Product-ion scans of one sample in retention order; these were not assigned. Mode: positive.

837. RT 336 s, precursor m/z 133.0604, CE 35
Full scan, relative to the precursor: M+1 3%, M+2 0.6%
m/z (Th)	norm. int.
87.090	100
116.095	6
123.083	4

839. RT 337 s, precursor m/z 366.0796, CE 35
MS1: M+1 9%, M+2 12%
m/z (Th)	norm. int.
224.973	5
242.283	9
242.990	48
260.875	100

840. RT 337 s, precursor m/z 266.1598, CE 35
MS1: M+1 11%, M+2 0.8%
m/z (Th)	norm. int.
85.081	9
109.093	5
122.126	100
123.128	40
127.145	7
129.142	5
144.065	47
145.100	25
156.063	8

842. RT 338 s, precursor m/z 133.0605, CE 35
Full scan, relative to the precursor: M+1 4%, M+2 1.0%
m/z (Th)	norm. int.
87.122	100
88.115	9
116.147	17

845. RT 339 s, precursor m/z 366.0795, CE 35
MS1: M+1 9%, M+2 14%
m/z (Th)	norm. int.
106.114	9
224.884	5
243.049	50
260.904	100

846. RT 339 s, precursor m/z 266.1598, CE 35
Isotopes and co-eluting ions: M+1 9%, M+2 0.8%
m/z (Th)	norm. int.
87.066	16
99.073	9
122.080	100
123.142	70
127.020	10
129.146	5
144.105	54
145.068	34
156.081	8

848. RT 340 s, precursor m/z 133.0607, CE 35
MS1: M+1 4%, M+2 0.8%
m/z (Th)	norm. int.
87.099	83
88.112	37
116.042	100

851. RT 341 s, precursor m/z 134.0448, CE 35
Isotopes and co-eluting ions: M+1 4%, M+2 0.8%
m/z (Th)	norm. int.
87.290	4
88.104	34
116.012	100

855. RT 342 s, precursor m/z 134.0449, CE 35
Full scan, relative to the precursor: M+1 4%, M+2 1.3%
m/z (Th)	norm. int.
88.110	33
116.058	100

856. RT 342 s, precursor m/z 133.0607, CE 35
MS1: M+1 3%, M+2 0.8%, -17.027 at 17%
m/z (Th)	norm. int.
87.120	100
116.037	5

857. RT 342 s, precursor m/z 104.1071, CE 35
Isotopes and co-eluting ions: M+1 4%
m/z (Th)	norm. int.
60.155	100

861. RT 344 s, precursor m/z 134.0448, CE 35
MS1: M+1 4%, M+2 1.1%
m/z (Th)	norm. int.
88.070	33
116.030	100

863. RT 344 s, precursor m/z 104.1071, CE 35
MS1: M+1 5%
m/z (Th)	norm. int.
58.300	4
60.258	100
86.060	4
87.244	10

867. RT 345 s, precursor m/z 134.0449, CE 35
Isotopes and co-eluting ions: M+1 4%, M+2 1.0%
m/z (Th)	norm. int.
88.077	32
116.031	100

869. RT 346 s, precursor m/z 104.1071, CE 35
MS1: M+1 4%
m/z (Th)	norm. int.
60.159	91
86.057	41
87.137	100

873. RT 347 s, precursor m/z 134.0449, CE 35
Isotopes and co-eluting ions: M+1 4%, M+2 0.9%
m/z (Th)	norm. int.
88.091	32
116.002	100

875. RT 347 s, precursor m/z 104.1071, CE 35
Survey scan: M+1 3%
m/z (Th)	norm. int.
60.166	11
86.181	44
87.120	100

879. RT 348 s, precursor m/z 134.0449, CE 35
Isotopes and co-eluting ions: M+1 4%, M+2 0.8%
m/z (Th)	norm. int.
88.064	35
115.994	100

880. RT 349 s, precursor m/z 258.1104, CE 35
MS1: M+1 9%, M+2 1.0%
m/z (Th)	norm. int.
104.918	39
125.165	7
181.192	8
184.199	92
198.962	63
212.059	6
217.108	12
229.837	5
234.861	8
240.188	100

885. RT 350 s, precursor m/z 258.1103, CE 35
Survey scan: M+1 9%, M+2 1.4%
m/z (Th)	norm. int.
105.024	51
125.071	17
180.972	17
184.184	85
199.107	31
217.211	8
227.989	5
234.807	7
240.180	100

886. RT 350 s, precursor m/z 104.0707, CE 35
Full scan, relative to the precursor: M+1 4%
m/z (Th)	norm. int.
86.162	42
87.133	100

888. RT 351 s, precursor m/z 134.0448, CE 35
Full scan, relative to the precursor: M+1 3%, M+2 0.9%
m/z (Th)	norm. int.
88.104	36
116.021	100

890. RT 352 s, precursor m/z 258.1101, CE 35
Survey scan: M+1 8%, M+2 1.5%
m/z (Th)	norm. int.
97.114	16
125.128	35
184.181	100
197.192	7
199.073	37
203.848	10
217.055	7
222.929	14
239.279	26
240.231	71

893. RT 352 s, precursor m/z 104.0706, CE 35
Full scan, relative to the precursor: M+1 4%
m/z (Th)	norm. int.
86.084	36
87.100	100

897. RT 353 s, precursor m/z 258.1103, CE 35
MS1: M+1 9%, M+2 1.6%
m/z (Th)	norm. int.
104.136	100

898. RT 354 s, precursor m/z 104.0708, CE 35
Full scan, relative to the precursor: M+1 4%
m/z (Th)	norm. int.
86.166	46
87.159	100

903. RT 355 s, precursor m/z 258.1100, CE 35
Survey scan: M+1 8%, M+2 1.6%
m/z (Th)	norm. int.
105.005	33
124.901	14
184.163	95
199.093	72
212.228	7
216.973	11
223.237	17
240.148	100
241.240	9

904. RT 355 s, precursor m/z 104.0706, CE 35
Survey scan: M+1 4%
m/z (Th)	norm. int.
86.181	45
87.143	100

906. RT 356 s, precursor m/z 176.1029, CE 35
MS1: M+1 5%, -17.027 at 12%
m/z (Th)	norm. int.
159.086	100

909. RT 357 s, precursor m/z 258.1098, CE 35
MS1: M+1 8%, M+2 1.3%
m/z (Th)	norm. int.
104.141	100

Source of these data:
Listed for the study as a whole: Physcomitrium patens, blank sample
MS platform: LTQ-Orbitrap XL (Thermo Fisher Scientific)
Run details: tissue: gametophore; organism: Physcomitrium patens; treatment: 18O treatment; strain: Gransden
Study: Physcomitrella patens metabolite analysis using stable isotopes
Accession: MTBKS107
